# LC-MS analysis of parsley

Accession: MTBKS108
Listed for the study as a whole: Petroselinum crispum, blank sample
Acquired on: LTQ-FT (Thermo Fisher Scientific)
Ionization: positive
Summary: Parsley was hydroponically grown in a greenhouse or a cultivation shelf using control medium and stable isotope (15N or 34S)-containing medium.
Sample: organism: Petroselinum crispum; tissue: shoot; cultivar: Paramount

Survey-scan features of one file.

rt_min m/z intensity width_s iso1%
42.25 482.2596 3.8e4 14 29
42.28 549.2907 4.1e4 16 29
42.28 522.2909 3.8e4 16 33
42.34 653.2820 1.0e5 20 29
42.34 369.1180 5.3e4 41 -
42.34 691.1118 4.1e4 12 -
42.34 651.2497 3.8e4 18 33
42.38 585.2392 4.9e4 43 -
42.41 829.2190 1.3e5 12 39
42.41 727.2083 9.1e4 26 42
42.41 626.2456 4.1e4 12 27
42.45 449.2382 6.1e4 13 23
42.45 484.2754 5.7e4 15 21
42.48 370.2435 4.8e4 15 -
42.48 691.1021 4.0e4 19 -
42.54 513.2544 6.3e4 23 26
42.57 1071.3217 4.3e4 13 49
42.57 480.2440 4.1e4 37 -
42.59 614.3321 6.0e4 8 -
42.59 552.9035 5.0e4 13 -
42.65 502.6328 3.6e4 9 -
42.67 614.3179 7.5e4 9 -
42.67 1270.3849 5.7e4 9 52
42.70 552.8850 6.9e4 8 -
42.70 640.7165 6.9e4 9 69
42.70 691.1013 6.8e4 8 -
42.70 1280.4260 6.3e4 11 83
42.70 502.6233 4.4e4 12 -
42.70 789.8276 3.7e4 8 -
42.75 429.1393 1.3e5 18 22
42.75 611.1615 1.0e5 15 29
42.75 614.3025 7.1e4 10 -
42.75 691.0887 6.0e4 15 -
42.75 552.8749 5.6e4 10 -
42.75 411.1288 5.1e4 18 32
42.75 502.6149 4.1e4 10 -
42.75 827.3357 3.9e4 44 -
42.77 369.1181 5.6e4 10 -
42.77 614.3107 4.8e4 9 -
42.77 629.1485 3.7e4 15 47
42.80 552.8926 7.4e4 13 -
42.82 471.1498 1.0e5 12 -
42.82 311.1276 6.9e4 10 -
42.82 502.6341 4.9e4 12 -
42.85 1093.3787 4.4e4 12 60
42.85 789.8416 3.7e4 11 -
42.87 538.2287 1.2e5 16 33
42.87 341.1382 6.6e4 16 27
42.87 699.2806 4.5e4 12 51
42.89 311.1280 7.9e4 7 -
42.92 861.4345 6.7e4 33 40
42.92 691.1102 6.6e4 16 -
42.94 1210.4374 1.3e5 11 78
42.94 455.2280 4.2e4 14 38
42.94 455.2491 3.7e4 16 -
42.96 614.3398 7.8e4 11 -
42.96 552.9077 7.0e4 11 -
42.96 691.1302 6.1e4 11 -
42.96 502.6436 4.5e4 23 -
42.96 789.8589 3.9e4 13 -
42.99 441.2332 5.9e4 13 15
42.99 771.4019 3.7e4 14 42
43.01 488.1766 3.7e4 20 -
43.03 697.2446 4.6e4 12 40
43.03 653.2824 4.3e4 24 43
43.06 513.2545 6.3e4 19 -
43.06 614.3551 4.9e4 9 -
43.06 552.9270 4.6e4 9 -
43.06 691.1482 4.4e4 11 -
43.09 552.9162 4.5e4 29 -
43.11 643.3177 5.7e4 14 22
43.11 859.4180 4.5e4 25 52
43.14 773.4173 4.2e4 12 32
43.17 585.2391 4.0e4 21 -
43.20 614.3454 5.1e4 15 -
43.26 639.1557 5.8e4 14 33
43.32 614.3502 4.8e4 5 -
43.32 370.1859 4.6e4 14 -
43.34 697.1974 1.2e5 14 31
43.34 754.1816 4.1e4 12 41
43.34 614.3251 3.7e4 22 -
43.43 475.2174 7.6e4 25 26
43.43 614.3639 5.8e4 7 -
43.43 957.5407 5.3e4 12 49
43.43 552.9279 5.0e4 7 -
43.45 457.2433 4.1e4 13 34
43.48 415.1598 6.6e4 24 -
43.54 371.2064 1.1e5 13 18
43.54 374.1446 9.8e4 24 21
43.54 501.2331 4.0e4 13 25
43.54 339.1074 4.0e4 18 24
43.57 499.1810 1.1e5 16 27
43.57 614.3476 6.1e4 13 -
43.57 713.2294 5.9e4 18 38
43.57 691.1378 5.2e4 14 -
43.59 552.9134 5.4e4 12 -
43.62 552.9219 4.1e4 31 -
43.65 701.1944 6.1e4 11 38
43.67 1078.3062 6.8e4 14 55
43.70 722.2563 7.5e4 10 24
43.70 614.3327 6.2e4 15 -
43.70 1064.3267 5.6e4 10 57
43.70 552.9035 5.2e4 7 -
43.70 691.1212 5.1e4 17 -
43.70 503.1912 5.1e4 12 25
43.72 764.2404 6.3e4 12 36
43.75 552.8941 3.9e4 10 -
43.77 614.3207 4.4e4 9 -
43.79 614.3575 4.8e4 20 -
43.79 691.1456 4.4e4 11 -
43.82 859.4178 4.6e4 13 42
43.85 518.1969 6.5e4 24 24
43.85 699.2650 6.1e4 30 36
43.88 423.1286 9.5e4 14 23
43.88 539.3426 4.6e4 40 34
43.88 581.1504 3.9e4 15 35
43.90 611.1609 5.3e4 14 32
43.93 614.3422 4.8e4 23 -
43.93 552.9094 4.2e4 20 -
43.93 691.1317 4.0e4 16 -
43.96 611.2337 6.4e4 33 35
43.96 757.1974 4.0e4 14 40
43.99 696.3858 6.5e4 9 71
43.99 513.2542 4.0e4 16 17
44.03 697.1612 5.8e4 22 -
44.06 776.2400 4.7e4 15 45
44.12 711.2877 7.4e4 22 -
44.12 659.1819 7.3e4 21 34
44.12 571.2598 5.4e4 15 19
44.15 476.1862 4.1e4 15 -
44.18 497.1137 9.6e4 21 18
44.18 401.1806 8.4e4 23 21
44.18 635.2714 4.9e4 31 45
44.18 614.3191 4.8e4 9 -
44.18 633.2392 4.7e4 19 27
44.18 691.1081 4.2e4 29 -
44.18 552.8893 4.1e4 9 -
44.21 436.2177 8.0e4 25 18
44.21 478.1556 4.5e4 17 22
44.21 465.1028 4.4e4 21 -
44.25 552.9101 4.3e4 23 -
44.25 691.1318 4.1e4 19 -
44.25 615.2651 3.6e4 17 32
44.28 506.2234 4.0e4 13 22
44.34 614.3305 5.6e4 27 -
44.34 552.9014 4.8e4 14 -
44.34 691.1230 4.6e4 8 -
44.37 817.2188 7.2e4 15 -
44.44 550.3225 5.8e4 13 31
44.44 475.2175 4.1e4 21 25
44.47 505.2534 7.7e4 13 23
44.47 614.3144 5.3e4 19 -
44.47 552.8849 4.3e4 21 -
44.50 776.2399 6.6e4 13 34
44.50 699.3802 5.2e4 45 38
44.50 691.0997 4.2e4 19 -
44.57 511.1448 1.2e5 17 28
44.57 683.2929 4.5e4 15 36
44.60 771.4015 3.7e4 24 42
44.66 685.4012 5.9e4 38 33
44.66 414.2333 5.9e4 13 16
44.69 271.0601 9.1e4 17 19
44.69 567.1710 6.6e4 15 23
44.75 409.1494 4.9e4 13 -
44.75 701.3955 4.7e4 11 -
44.75 826.3347 4.4e4 11 26
44.75 611.1610 3.7e4 18 30
44.78 853.3149 1.2e5 15 42
44.78 847.2302 9.6e4 26 43
44.81 789.8550 3.8e4 17 -
44.84 691.1178 6.2e4 9 -
44.84 231.0500 5.9e4 27 -
44.84 290.0868 5.2e4 13 -
44.84 879.1276 4.5e4 17 27
44.84 435.0899 4.5e4 19 -
44.84 1265.4165 3.7e4 11 69
44.88 249.0605 1.3e5 15 18
44.88 681.2244 1.1e5 17 34
44.88 479.1033 1.1e5 15 12
44.88 451.0638 6.7e4 17 23
44.88 1073.2638 5.9e4 12 44
44.88 849.1681 5.4e4 13 52
44.88 1257.3742 4.4e4 13 78
44.88 461.0925 4.2e4 8 -
44.88 508.0540 4.2e4 27 32
44.88 862.2990 4.1e4 19 39
44.88 847.1913 3.9e4 15 37
44.88 1254.3374 3.6e4 11 69
44.91 377.0868 8.7e4 27 24
44.91 395.0974 6.6e4 27 -
44.91 515.1245 6.1e4 23 18
44.91 502.6570 4.9e4 15 -
44.91 863.1665 4.7e4 15 36
44.91 434.1737 4.4e4 11 -
44.94 552.9143 7.3e4 10 -
44.94 413.1007 6.0e4 28 30
44.94 290.0870 5.8e4 18 -
44.94 538.1407 5.3e4 17 -
44.94 921.5069 3.7e4 12 -
44.97 903.3136 8.6e4 16 43
44.97 937.1681 5.5e4 23 45
44.97 739.2661 4.3e4 19 -
45.01 614.3307 1.2e5 14 -
45.01 1295.3526 1.1e5 21 69
45.01 691.1205 9.7e4 15 -
45.01 552.9073 7.8e4 30 -
45.01 502.6371 6.2e4 50 -
45.01 921.4832 4.0e4 31 -
45.01 460.7510 3.9e4 58 -
45.04 289.0917 1.3e5 14 15
45.04 348.1289 1.1e5 23 17
45.04 614.3447 8.6e4 27 -
45.04 1127.6357 5.7e4 67 -
45.04 493.1319 5.3e4 23 -
45.04 936.1626 5.1e4 23 -
45.04 502.6465 5.1e4 25 -
45.04 921.2081 4.7e4 21 49
45.04 789.8660 4.5e4 19 -
45.07 1120.6130 7.0e4 65 -
45.07 1124.1131 6.8e4 65 -
45.07 573.1663 6.5e4 21 -
45.07 271.0812 6.4e4 11 -
45.07 1353.3941 6.2e4 17 64
45.07 631.2082 5.5e4 17 28
45.07 651.1560 5.4e4 15 -
45.07 1122.3602 5.3e4 65 -
45.07 1137.2951 4.9e4 13 65
45.07 1125.8718 4.8e4 63 -
45.07 965.2515 3.7e4 17 -
45.10 471.1403 1.2e5 23 20
45.10 614.3067 1.1e5 20 -
45.10 691.1031 9.0e4 14 -
45.10 789.8261 5.5e4 12 -
45.10 451.0640 5.2e4 11 -
45.10 995.2092 3.8e4 15 -
45.10 994.2045 3.7e4 19 -
45.10 1189.3477 3.7e4 15 77
45.13 509.1060 8.8e4 21 26
45.13 907.2090 5.9e4 19 -
45.13 1079.2524 4.6e4 10 54
45.13 394.9328 3.8e4 49 -
45.17 552.8727 8.4e4 13 -
45.17 409.1495 6.7e4 13 -
45.17 502.6140 6.1e4 15 -
45.20 614.3531 1.0e5 11 -
45.20 552.9214 9.1e4 20 -
45.22 1231.3008 4.3e4 7 -
45.25 691.1421 9.0e4 23 -
45.25 614.3652 5.2e4 9 -
45.25 1171.3538 4.5e4 20 61
45.25 415.1601 4.4e4 14 -
45.28 271.0584 9.5e4 10 -
45.28 552.9126 5.8e4 17 -
45.28 566.1276 4.5e4 20 -
45.28 997.3204 4.0e4 13 -
45.28 727.1729 3.7e4 12 -
45.31 614.3339 9.9e4 15 -
45.31 789.8472 5.5e4 21 -
45.31 1105.7695 4.6e4 29 -
45.31 113.0333 4.4e4 8 -
45.34 691.1209 9.0e4 8 -
45.34 1133.3196 4.9e4 28 -
45.34 502.6475 3.9e4 15 -
45.34 413.1090 3.8e4 10 -
45.37 1411.3822 7.5e4 21 -
45.39 502.6282 6.5e4 11 -
45.39 789.8340 5.4e4 11 -
45.39 394.9252 3.7e4 22 -
45.42 566.1731 9.4e4 16 -
45.42 1129.1863 6.6e4 30 83
45.42 113.0334 5.4e4 15 -
45.42 845.0769 3.9e4 89 -
45.45 1129.3642 3.8e4 25 60
45.47 614.3181 1.0e5 23 -
45.47 966.1199 3.7e4 65 -
45.50 614.3084 9.9e4 13 -
45.50 671.2562 9.2e4 16 35
45.50 552.8811 9.1e4 11 -
45.50 1411.8848 8.9e4 23 62
45.50 502.6212 5.8e4 7 -
45.53 853.3167 7.2e4 17 44
45.56 429.1388 6.3e4 5 -
45.56 789.8506 4.7e4 24 -
45.58 614.3433 9.4e4 7 -
45.58 691.1336 8.3e4 10 -
45.58 552.9107 8.3e4 7 -
45.58 1412.3861 6.9e4 23 -
45.58 502.6468 4.9e4 7 -
45.58 566.1297 4.3e4 22 -
45.61 552.9021 7.8e4 18 -
45.61 502.6395 5.2e4 17 -
45.61 1382.1977 4.0e4 24 -
45.61 475.2175 3.7e4 12 -
45.61 1105.7722 3.7e4 24 -
45.64 713.3038 4.2e4 12 -
45.67 981.3259 7.2e4 13 57
45.70 691.1228 7.8e4 24 -
45.72 725.1573 5.3e4 12 -
45.75 611.2341 7.4e4 14 31
45.75 552.9178 4.4e4 17 -
45.78 446.1660 1.1e5 20 25
45.78 873.2100 6.7e4 19 38
45.78 614.3473 5.7e4 12 -
45.78 857.2737 4.9e4 14 44
45.81 1163.3483 7.4e4 12 60
45.81 411.1288 5.0e4 17 -
45.84 581.1870 8.0e4 12 20
45.84 803.2407 4.0e4 13 42
45.87 657.2605 9.6e4 20 30
45.87 616.2245 5.8e4 12 30
45.90 771.4025 6.5e4 37 -
45.95 883.2521 9.0e4 13 33
45.95 1023.2996 4.3e4 13 47
45.97 538.2188 5.4e4 13 34
46.00 693.2775 9.1e4 18 43
46.00 614.3054 7.0e4 10 -
46.00 463.1238 6.2e4 15 21
46.00 552.8766 6.1e4 10 -
46.00 691.0905 5.9e4 10 -
46.00 502.6156 4.0e4 13 -
46.06 614.3455 6.2e4 8 -
46.06 552.9134 5.4e4 12 -
46.06 691.1377 5.3e4 10 -
46.09 1189.2533 9.4e4 13 58
46.09 346.1285 4.7e4 12 -
46.11 552.8936 5.2e4 12 -
46.11 691.1117 5.0e4 10 -
46.17 699.3809 6.6e4 15 -
46.25 903.2207 5.9e4 13 44
46.28 667.1511 1.2e5 9 32
46.28 651.1562 4.2e4 18 38
46.28 813.2096 3.8e4 11 37
46.30 697.1621 9.4e4 13 31
46.30 691.0997 4.7e4 18 -
46.33 845.4394 1.1e5 16 39
46.33 614.3116 5.6e4 16 -
46.33 552.8823 4.8e4 18 -
46.36 614.2966 4.9e4 15 -
46.36 552.8697 4.7e4 7 -
46.36 691.0803 4.2e4 12 -
46.38 598.1726 7.7e4 8 -
46.44 614.3314 7.9e4 10 -
46.44 552.9007 7.2e4 18 -
46.44 691.1207 6.7e4 10 -
46.44 502.6354 4.6e4 28 -
46.44 789.8468 4.2e4 10 -
46.47 614.3429 4.9e4 10 -
46.47 502.6448 3.8e4 5 -
46.47 691.1324 3.7e4 12 -
46.50 302.0742 5.0e4 24 -
46.52 614.3218 7.5e4 18 -
46.52 691.1092 6.6e4 18 -
46.52 552.8912 6.3e4 18 -
46.52 789.8345 4.0e4 18 -
46.52 502.6283 3.7e4 10 -
46.61 502.6432 4.2e4 15 -
46.66 552.8848 5.3e4 7 -
46.66 418.2799 4.2e4 8 -
46.66 552.8764 3.8e4 10 -
46.66 614.3041 3.6e4 8 -
46.69 523.3481 3.9e4 16 38
46.72 1129.2707 4.5e4 11 60
46.72 465.1394 4.1e4 13 -
46.75 438.2335 7.2e4 14 25
46.75 614.3281 5.6e4 8 -
46.77 857.4035 4.1e4 15 33
46.77 477.1393 3.8e4 16 -
46.80 635.2713 4.2e4 17 43
46.82 1245.3168 1.4e5 16 59
46.82 618.2650 9.5e4 12 32
46.82 614.3440 5.6e4 17 -
46.82 552.9136 4.5e4 9 -
46.84 614.3581 4.0e4 9 -
46.89 271.0601 7.9e4 11 -
46.89 552.9054 5.8e4 13 -
46.89 737.2300 4.6e4 13 41
46.91 1301.3068 1.4e5 10 60
46.94 1215.3072 3.8e4 19 69
46.98 841.2410 4.7e4 11 39
46.98 907.2523 3.7e4 11 45
47.01 552.9204 4.2e4 25 -
47.01 785.2661 3.6e4 17 42
47.03 845.4392 9.9e4 17 45
47.03 479.1186 5.2e4 24 33
47.08 769.3860 3.9e4 18 44
47.11 451.0873 8.7e4 16 25
47.11 1059.2994 6.1e4 12 52
47.11 667.1508 4.3e4 26 30
47.11 395.1914 3.7e4 18 23
47.13 375.1551 6.8e4 13 22
47.16 614.3644 5.2e4 16 -
47.18 1034.5546 5.4e4 10 47
47.20 525.3634 7.5e4 15 24
47.23 823.2659 6.3e4 13 37
47.28 434.2021 4.7e4 17 24
47.28 931.4400 4.1e4 22 46
47.30 271.0601 1.2e5 14 15
47.30 691.1258 4.6e4 10 -
47.32 552.9121 5.0e4 4 -
47.32 855.3873 3.7e4 18 37
